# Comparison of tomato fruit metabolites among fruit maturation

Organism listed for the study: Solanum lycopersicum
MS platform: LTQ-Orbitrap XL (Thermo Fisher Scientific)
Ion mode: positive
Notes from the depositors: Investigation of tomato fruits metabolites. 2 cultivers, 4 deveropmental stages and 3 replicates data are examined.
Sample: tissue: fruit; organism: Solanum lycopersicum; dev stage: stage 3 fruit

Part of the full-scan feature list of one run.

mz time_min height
295.102 12.76 5.7e4
235.175 12.76 4.0e4
391.196 12.76 3.6e4
577.960 12.76 3.5e4
462.176 12.79 6.1e4
540.229 12.82 6.0e4
444.165 12.82 4.1e4
436.218 12.82 3.7e4
577.922 12.82 3.6e4
327.079 12.85 6.2e4
577.833 12.85 3.5e4
207.138 12.88 9.0e4
327.062 12.88 5.5e4
361.089 12.88 5.0e4
356.134 12.88 3.6e4
172.133 12.91 9.2e4
155.107 12.91 8.7e4
207.102 12.97 1.2e5
225.112 12.97 5.0e4
578.149 12.97 3.7e4
475.211 13.00 5.8e4
279.159 13.00 4.1e4
235.176 13.04 5.5e4
418.207 13.04 3.7e4
130.526 13.04 3.7e4
286.111 13.04 3.4e4
452.249 13.07 1.2e5
290.196 13.07 8.9e4
289.071 13.10 4.7e4
264.147 13.13 1.2e5
693.235 13.13 1.1e5
412.218 13.13 1.0e5
199.310 13.16 7.0e4
506.223 13.16 5.9e4
578.007 13.16 5.6e4
327.105 13.16 4.4e4
489.197 13.16 4.3e4
492.208 13.16 3.5e4
195.088 13.19 2.9e5
102.055 13.19 1.8e5
578.025 13.19 4.3e4
742.212 13.19 4.1e4
223.133 13.19 3.7e4
279.170 13.22 3.8e4
492.186 13.29 1.9e5
145.050 13.32 2.3e5
432.280 13.32 5.4e4
434.202 13.32 3.5e4
199.308 13.35 6.6e4
327.076 13.35 6.6e4
443.297 13.35 5.9e4
153.127 13.41 8.2e4
437.202 13.41 5.3e4
326.207 13.41 4.9e4
321.192 13.45 2.5e5
419.191 13.45 5.2e4
465.281 13.45 4.9e4
459.216 13.45 4.8e4
232.191 13.48 1.6e5
312.123 13.48 4.0e4
578.318 13.48 3.6e4
199.310 13.51 7.1e4
327.065 13.51 4.8e4
197.081 13.51 3.9e4
285.158 13.51 3.9e4
327.080 13.57 6.2e4
163.039 13.61 4.5e4
578.158 13.61 3.4e4
339.107 13.64 1.8e5
147.044 13.64 1.4e5
627.156 13.64 6.0e4
249.061 13.64 5.1e4
337.092 13.64 4.4e4
368.155 13.67 2.3e5
199.313 13.67 6.8e4
231.050 13.67 5.1e4
578.084 13.67 3.8e4
578.097 13.76 4.4e4
648.271 13.79 1.1e5
578.111 13.79 3.5e4
167.070 13.82 7.3e4
201.008 13.82 4.3e4
235.184 13.85 5.2e4
353.166 13.85 3.5e4
327.085 13.88 4.8e4
578.124 13.88 4.1e4
199.309 13.91 7.4e4
378.249 13.91 3.5e4
135.117 13.95 2.6e5
153.127 13.95 2.0e5
333.191 13.95 8.6e4
473.202 13.95 7.3e4
315.180 13.95 6.1e4
327.075 13.95 4.5e4
578.226 13.95 3.9e4
297.170 13.95 3.6e4
137.132 13.95 3.6e4
225.149 13.98 2.2e5
107.086 13.98 1.2e5
207.138 13.98 1.2e5
492.186 13.98 8.1e4
137.096 13.98 7.5e4
404.228 13.98 6.2e4
474.176 13.98 5.2e4
350.217 13.98 4.9e4
408.259 13.98 4.5e4
304.175 13.98 4.5e4
578.040 13.98 4.3e4
196.091 13.98 3.7e4
195.123 13.98 3.6e4
387.201 14.01 3.1e5
225.112 14.10 1.3e5
207.102 14.10 9.5e4
502.228 14.10 6.1e4
615.241 14.10 5.4e4
324.144 14.10 4.6e4
578.194 14.10 3.6e4
243.123 14.14 2.3e5
430.255 14.14 1.5e5
327.060 14.14 6.4e4
335.184 14.14 5.9e4
499.219 14.14 3.5e4
369.118 14.17 2.8e5
556.204 14.17 5.7e4
177.055 14.20 1.8e5
578.393 14.20 3.9e4
199.313 14.23 7.4e4
578.383 14.26 4.0e4
473.202 14.29 9.4e4
189.127 14.29 6.6e4
455.191 14.29 5.4e4
204.105 14.32 1.2e5
490.228 14.32 7.9e4
582.275 14.32 5.4e4
700.281 14.32 4.4e4
411.113 14.32 3.9e4
391.284 14.36 1.8e5
578.338 14.36 4.0e4
578.415 14.36 3.7e4
578.484 14.36 3.7e4
456.186 14.39 2.1e5
473.213 14.39 1.9e5
629.257 14.39 9.0e4
102.093 14.39 4.3e4
235.184 14.42 5.6e4
487.186 14.42 3.8e4
550.213 14.55 1.0e5
479.202 14.55 7.4e4
327.071 14.55 5.7e4
235.177 14.58 8.6e4
476.306 14.58 4.9e4
290.196 14.61 8.6e4
578.290 14.61 3.7e4
578.249 14.64 3.6e4
313.080 14.66 4.9e4
302.196 14.66 3.5e4
286.111 14.69 9.3e4
304.121 14.69 8.7e4
308.124 14.69 8.5e4
327.065 14.69 5.4e4
130.065 14.69 5.2e4
581.188 14.69 3.7e4
245.092 14.72 1.9e5
199.313 14.72 6.8e4
190.055 14.72 3.8e4
336.155 14.72 3.7e4
361.061 14.72 3.7e4
190.058 14.72 3.6e4
190.050 14.72 3.5e4
190.073 14.72 3.4e4
235.185 14.75 3.8e4
291.091 14.75 3.6e4
447.222 14.78 3.8e4
578.387 14.78 3.6e4
578.428 14.81 5.4e4
364.233 14.81 5.0e4
578.513 14.81 4.7e4
190.052 14.81 4.0e4
190.066 14.81 3.8e4
578.231 14.81 3.8e4
338.196 14.81 3.5e4
190.069 14.81 3.4e4
369.118 14.84 1.3e5
181.086 14.84 7.4e4
327.076 14.84 6.6e4
435.128 14.84 4.9e4
578.256 14.84 4.1e4
811.418 14.84 3.8e4
177.055 14.86 1.3e5
107.070 14.86 4.3e4
163.133 14.89 1.7e5
378.176 14.92 2.2e5
181.086 14.92 1.4e5
249.060 14.92 1.3e5
303.090 14.92 1.1e5
256.078 14.92 5.0e4
518.260 14.92 4.4e4
145.101 14.92 4.1e4
214.180 14.95 1.4e5
296.197 14.95 1.4e5
437.181 14.95 1.3e5
163.075 14.95 7.9e4
419.170 14.95 7.1e4
343.139 14.95 5.8e4
165.091 14.95 4.9e4
147.117 14.95 3.9e4
415.160 14.95 3.4e4
465.281 14.98 9.7e4
495.183 14.98 5.3e4
455.249 14.98 4.9e4
123.117 14.98 4.7e4
527.121 14.98 4.6e4
660.271 14.98 3.5e4
578.123 14.98 3.5e4
199.310 15.01 8.3e4
327.081 15.01 7.4e4
399.140 15.05 5.9e4
577.966 15.08 4.7e4
577.991 15.08 4.3e4
484.200 15.11 5.1e4
207.138 15.18 2.4e5
313.122 15.18 4.0e4
212.164 15.21 4.6e4
345.154 15.21 3.5e4
199.312 15.24 6.6e4
435.129 15.24 3.8e4
577.878 15.27 3.7e4
320.186 15.30 8.0e4
630.277 15.30 4.9e4
327.050 15.30 4.3e4
338.196 15.30 4.1e4
578.161 15.30 3.7e4
145.050 15.32 2.4e5
250.191 15.32 9.8e4
327.063 15.32 6.7e4
414.233 15.32 5.6e4
332.207 15.32 4.8e4
577.902 15.35 4.8e4
577.945 15.35 4.8e4
190.055 15.35 3.9e4
121.101 15.35 3.8e4
190.058 15.35 3.8e4
190.063 15.35 3.7e4
190.066 15.35 3.6e4
190.069 15.35 3.6e4
199.305 15.35 3.5e4
286.111 15.38 9.2e4
241.143 15.38 7.4e4
185.117 15.38 6.1e4
364.197 15.38 5.3e4
223.133 15.38 5.2e4
348.274 15.38 5.2e4
403.196 15.38 4.9e4
578.118 15.38 3.6e4
163.075 15.38 3.6e4
329.159 15.41 4.5e4
195.138 15.41 3.9e4
167.107 15.44 5.9e4
296.197 15.44 5.8e4
319.139 15.44 5.4e4
578.060 15.44 3.8e4
354.176 15.47 2.8e5
282.079 15.47 8.1e4
361.149 15.47 4.5e4
153.018 15.50 5.1e4
231.050 15.50 4.7e4
433.170 15.50 3.8e4
122.027 15.53 6.2e4
577.977 15.53 3.7e4
199.310 15.56 7.2e4
149.060 15.56 3.8e4
577.855 15.56 3.5e4
245.138 15.59 7.9e4
436.342 15.59 5.5e4
327.053 15.59 5.3e4
311.112 15.59 4.0e4
209.154 15.59 3.5e4
549.171 15.59 3.5e4
363.165 15.62 3.5e4
380.191 15.66 1.2e5
183.102 15.66 1.1e5
201.112 15.66 9.6e4
327.064 15.66 5.9e4
424.218 15.66 3.6e4
314.139 15.69 1.6e5
476.191 15.69 8.4e4
371.206 15.69 6.0e4
520.333 15.69 3.5e4
533.259 15.72 1.2e5
642.277 15.72 4.4e4
451.117 15.75 8.2e4
179.049 15.75 3.5e4
199.314 15.81 7.1e4
577.796 15.81 4.2e4
577.834 15.81 4.0e4
312.123 15.81 3.6e4
199.313 15.84 6.9e4
577.814 15.84 3.6e4
577.773 15.87 3.6e4
195.088 15.91 2.8e5
577.737 15.91 4.5e4
360.108 15.91 4.0e4
577.688 15.91 3.5e4
113.133 15.97 8.9e4
577.765 15.97 4.5e4
638.265 16.00 1.1e5
327.074 16.00 6.8e4
577.911 16.00 5.7e4
289.165 16.00 4.4e4
468.244 16.00 4.1e4
414.233 16.00 3.7e4
577.949 16.03 4.8e4
380.191 16.03 4.6e4
190.055 16.03 3.8e4
199.306 16.03 3.6e4
577.966 16.03 3.5e4
577.983 16.03 3.5e4
190.064 16.03 3.5e4
190.068 16.05 3.9e4
190.059 16.05 3.8e4
468.205 16.08 4.1e4
400.244 16.11 1.6e5
430.171 16.11 6.6e4
413.144 16.11 6.4e4
269.199 16.11 6.1e4
227.164 16.11 3.8e4
578.189 16.11 3.7e4
268.207 16.14 7.6e4
451.123 16.14 7.1e4
444.223 16.14 4.0e4
265.143 16.16 2.1e5
327.080 16.16 5.8e4
577.941 16.16 3.6e4
289.071 16.19 4.8e4
506.223 16.22 8.8e4
689.335 16.22 4.3e4
352.233 16.22 3.9e4
490.228 16.24 8.2e4
235.184 16.24 5.5e4
325.113 16.24 4.8e4
130.526 16.24 4.0e4
424.218 16.24 3.8e4
303.090 16.33 2.6e5
148.639 16.36 6.1e4
578.017 16.36 4.8e4
509.177 16.36 4.1e4
597.182 16.36 3.9e4
446.181 16.39 8.0e4
199.309 16.39 7.1e4
247.133 16.39 6.6e4
427.196 16.39 5.8e4
327.075 16.39 3.7e4
140.125 16.39 3.5e4
327.080 16.42 5.4e4
282.112 16.49 8.5e4
533.259 16.52 2.2e5
371.206 16.52 1.5e5
627.382 16.52 1.1e5
209.154 16.55 7.1e4
577.880 16.55 3.5e4
348.186 16.58 6.2e4
578.168 16.58 4.6e4
578.113 16.58 4.2e4
578.177 16.58 3.4e4
273.076 16.61 8.6e4
765.185 16.61 3.4e4
535.275 16.64 1.4e5
465.103 16.64 8.3e4
327.059 16.64 6.2e4
391.079 16.64 4.9e4
211.169 16.64 4.0e4
597.145 16.64 3.9e4
302.233 16.64 3.8e4
373.222 16.68 8.8e4
199.307 16.68 6.1e4
578.416 16.68 3.8e4
348.274 16.71 2.6e5
304.248 16.77 1.9e5
433.170 16.80 3.8e4
578.362 16.83 3.6e4
147.044 16.83 3.6e4
323.076 16.86 5.3e4
272.186 16.86 4.0e4
578.120 16.86 3.8e4
199.311 16.92 7.4e4
327.071 16.92 5.6e4
578.131 16.92 4.7e4
434.238 16.92 3.9e4
578.045 16.92 3.9e4
578.246 16.92 3.5e4
503.191 16.95 4.3e4
103.112 16.95 4.2e4
446.181 16.98 2.0e5
538.228 16.98 5.3e4
284.128 17.01 2.1e5
315.134 17.04 1.9e5
274.201 17.07 3.8e4
327.075 17.07 3.6e4
436.218 17.10 9.1e4
462.176 17.10 6.7e4
